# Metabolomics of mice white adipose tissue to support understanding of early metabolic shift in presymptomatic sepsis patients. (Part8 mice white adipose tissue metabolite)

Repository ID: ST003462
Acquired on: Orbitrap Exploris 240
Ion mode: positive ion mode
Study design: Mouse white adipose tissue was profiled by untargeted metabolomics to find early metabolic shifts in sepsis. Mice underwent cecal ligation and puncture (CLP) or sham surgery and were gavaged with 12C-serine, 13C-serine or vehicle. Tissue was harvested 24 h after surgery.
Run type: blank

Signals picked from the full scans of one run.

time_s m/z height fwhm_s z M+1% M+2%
883 207.174 5.6e4 9 - - -
883 518.812 5.6e4 3 - - -
883 270.279 4.9e4 5 - - -
883 477.301 9.4e4 12 - - -
883 719.703 6.7e4 20 - - -
883 143.107 6.1e4 12 - - -
883 361.222 5.9e4 6 - - -
883 160.982 5.2e4 16 - - -
883 225.111 4.5e4 5 - - -
884 257.247 5.9e4 9 - - -
884 121.954 5.2e4 12 - - -
884 684.297 5.0e4 5 - - -
885 445.288 8.7e4 14 - - -
885 97.101 7.0e4 10 - - -
885 218.211 6.5e4 22 - - -
885 355.287 5.6e4 6 - - -
885 148.977 5.3e4 6 - - -
885 166.985 4.7e4 6 - - -
885 328.011 7.5e4 28 - - -
885 557.850 7.2e4 12 - - -
885 423.275 5.1e4 10 - - -
886 591.496 7.9e4 5 - - -
886 209.117 4.9e4 6 - - -
887 185.154 5.2e4 3 - - -
887 313.177 6.6e4 8 - - -
887 422.311 6.5e4 13 - - -
888 135.102 7.0e4 28 - - -
889 156.102 5.3e4 11 - - -
890 397.272 7.7e4 6 - - -
890 229.143 7.5e4 13 - - -
890 245.051 6.4e4 11 - - -
890 71.049 5.6e4 7 - - -
890 299.162 5.4e4 6 - - -
890 350.327 5.2e4 6 - - -
890 412.378 2.6e5 8 1 36 -
890 125.107 6.2e4 4 - - -
890 89.964 5.7e4 11 - - -
890 237.221 5.4e4 3 - - -
891 85.101 6.8e4 20 - - -
891 225.185 6.1e4 10 - - -
891 313.310 5.9e4 14 - - -
891 454.767 5.9e4 17 - - -
891 133.960 5.0e4 9 - - -
892 158.962 6.7e4 8 - - -
892 142.123 5.1e4 9 - - -
892 215.126 6.4e4 21 - - -
892 513.416 5.8e4 9 - - -
892 812.607 5.8e4 3 - - -
893 206.988 6.2e4 5 - - -
893 447.282 6.0e4 9 - - -
893 177.112 6.0e4 5 - - -
893 191.143 4.9e4 4 - - -
894 114.055 7.1e4 12 - - -
894 93.070 6.9e4 7 - - -
894 804.489 6.4e4 7 - - -
894 376.820 6.2e4 5 - - -
894 610.184 5.5e4 6 - - -
894 434.852 5.3e4 8 - - -
895 668.684 6.5e4 9 - - -
895 152.107 5.3e4 7 - - -
895 347.126 5.2e4 9 - - -
895 184.144 5.1e4 4 - - -
895 136.062 4.7e4 5 - - -
896 445.288 6.2e4 6 - - -
896 221.154 5.5e4 7 - - -
896 305.245 8.2e4 7 - - -
896 225.111 5.2e4 7 - - -
897 595.372 6.1e4 14 - - -
